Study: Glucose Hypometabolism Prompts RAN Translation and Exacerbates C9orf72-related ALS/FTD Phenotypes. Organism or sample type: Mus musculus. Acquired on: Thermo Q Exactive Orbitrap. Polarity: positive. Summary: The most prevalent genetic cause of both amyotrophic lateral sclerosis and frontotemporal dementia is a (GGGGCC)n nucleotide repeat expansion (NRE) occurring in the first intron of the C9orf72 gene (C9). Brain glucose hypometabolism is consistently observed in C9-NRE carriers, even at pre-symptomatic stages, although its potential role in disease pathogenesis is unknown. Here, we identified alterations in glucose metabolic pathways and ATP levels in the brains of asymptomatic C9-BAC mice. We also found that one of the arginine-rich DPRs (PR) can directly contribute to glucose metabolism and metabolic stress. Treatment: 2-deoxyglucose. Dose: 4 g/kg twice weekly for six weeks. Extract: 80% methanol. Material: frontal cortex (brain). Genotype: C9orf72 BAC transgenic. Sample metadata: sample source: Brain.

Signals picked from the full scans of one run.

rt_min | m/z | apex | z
11.80 | 277.139 | 1.7e6 | 1
11.80 | 220.081 | 7.5e5 | 1
11.80 | 143.029 | 7.2e5 | -
11.82 | 171.149 | 1.0e6 | -
11.82 | 271.103 | 5.8e5 | 1
11.88 | 384.114 | 4.6e6 | 1
11.93 | 173.021 | 1.6e6 | 1
11.95 | 247.128 | 1.1e6 | 1
12.01 | 104.070 | 2.6e6 | -
12.03 | 148.060 | 1.9e7 | -
12.03 | 560.078 | 1.9e6 | 1
12.03 | 209.020 | 1.0e6 | 1
12.03 | 191.010 | 7.0e5 | 1
12.03 | 235.092 | 6.9e5 | 1
12.05 | 223.074 | 9.0e5 | 1
12.07 | 134.044 | 8.6e6 | 1
12.07 | 239.063 | 2.4e6 | 1
12.07 | 156.076 | 1.8e6 | -
12.07 | 88.039 | 7.1e5 | -
12.07 | 116.034 | 6.4e5 | -
12.07 | 205.081 | 5.5e5 | 1
12.09 | 198.037 | 5.1e7 | 1
12.09 | 176.055 | 2.7e7 | 1
12.09 | 158.044 | 5.0e6 | 1
12.09 | 171.112 | 2.4e6 | 1
12.09 | 214.011 | 2.2e6 | 1
12.09 | 105.042 | 1.9e6 | 1
12.11 | 351.102 | 5.5e5 | 1
12.13 | 373.084 | 2.9e6 | 1
12.15 | 156.076 | 1.5e6 | -
12.15 | 325.042 | 9.0e5 | 1
12.23 | 233.113 | 5.2e6 | 1
12.23 | 428.035 | 4.1e6 | 1
12.27 | 335.073 | 8.1e5 | 1
12.31 | 447.066 | 1.6e6 | 1
12.35 | 175.144 | 1.4e6 | 1
12.35 | 608.087 | 9.6e5 | 1
12.41 | 349.053 | 4.2e6 | 1
12.41 | 137.045 | 1.1e6 | 1
12.45 | 204.086 | 7.6e6 | 1
12.47 | 186.076 | 1.9e6 | 1
12.47 | 138.055 | 8.8e5 | 1
12.51 | 144.982 | 1.5e6 | 1
12.56 | 324.058 | 9.0e5 | 1
12.70 | 83.060 | 2.3e6 | -
12.70 | 103.086 | 5.8e5 | 1
12.72 | 255.097 | 6.9e5 | 1
12.81 | 212.095 | 1.4e7 | -
12.81 | 136.061 | 9.0e5 | 1
12.81 | 214.090 | 6.5e5 | 1
12.87 | 213.098 | 1.0e6 | 1
12.87 | 247.165 | 5.9e5 | -
12.89 | 437.132 | 8.7e5 | 1
13.17 | 189.159 | 1.6e7 | 1
13.21 | 364.064 | 8.5e6 | 1
13.21 | 152.056 | 5.8e5 | 1
13.25 | 83.060 | 2.3e6 | -
13.31 | 584.087 | 8.4e5 | 1
13.36 | 83.060 | 2.1e6 | -
13.50 | 277.102 | 9.6e6 | 1
13.50 | 144.982 | 8.2e5 | -
13.55 | 83.060 | 2.0e6 | -
13.66 | 132.076 | 2.5e6 | -
13.66 | 147.076 | 1.7e6 | -
13.66 | 118.086 | 1.5e6 | -
13.66 | 144.982 | 9.3e5 | -
13.74 | 158.154 | 8.2e5 | -
13.74 | 191.139 | 8.0e5 | 1
13.79 | 613.158 | 1.2e6 | 1
13.83 | 83.060 | 1.9e6 | -
13.96 | 144.982 | 8.8e5 | -
14.05 | 136.061 | 7.2e5 | -
14.10 | 144.982 | 7.8e5 | -
14.12 | 133.097 | 9.8e5 | 1
14.22 | 246.181 | 2.5e6 | 1
14.27 | 305.097 | 7.3e6 | 1
14.27 | 327.079 | 2.9e6 | 1
14.27 | 148.060 | 1.6e6 | -
14.27 | 631.169 | 9.9e5 | 1
14.29 | 83.060 | 2.0e6 | -
14.33 | 355.018 | 1.3e6 | 1
14.37 | 161.128 | 1.2e7 | 1
14.37 | 144.102 | 1.6e6 | 1
14.37 | 144.982 | 8.8e5 | -
14.39 | 83.060 | 1.9e6 | -
14.59 | 444.030 | 1.1e6 | 1
14.92 | 156.076 | 5.9e5 | -
15.03 | 147.112 | 1.8e7 | 1
15.03 | 130.086 | 3.0e6 | 1
15.03 | 148.116 | 1.2e6 | 1
15.13 | 234.076 | 6.4e5 | 1
15.15 | 130.159 | 1.7e6 | -
15.18 | 215.016 | 6.7e5 | 1
15.18 | 181.028 | 5.9e5 | 1
15.26 | 123.055 | 1.5e6 | -
15.47 | 83.060 | 1.8e6 | -
15.47 | 464.080 | 7.1e5 | 1
15.49 | 175.119 | 4.8e7 | 1
15.54 | 171.149 | 9.7e5 | -
15.54 | 176.116 | 6.9e5 | -
15.60 | 83.060 | 1.7e6 | -
15.73 | 83.060 | 1.6e6 | -
15.96 | 112.087 | 7.1e5 | -
16.18 | 114.091 | 1.5e6 | 1
16.18 | 158.154 | 9.9e5 | -
16.32 | 204.120 | 6.4e5 | 1
17.12 | 158.154 | 8.6e5 | -
17.21 | 175.119 | 8.0e5 | -
17.39 | 123.055 | 1.3e6 | -
17.44 | 105.042 | 7.1e5 | 1
29.20 | 124.087 | 1.8e7 | -
29.20 | 123.079 | 5.0e6 | -
29.48 | 124.086 | 1.5e7 | -
29.48 | 123.079 | 9.6e6 | -
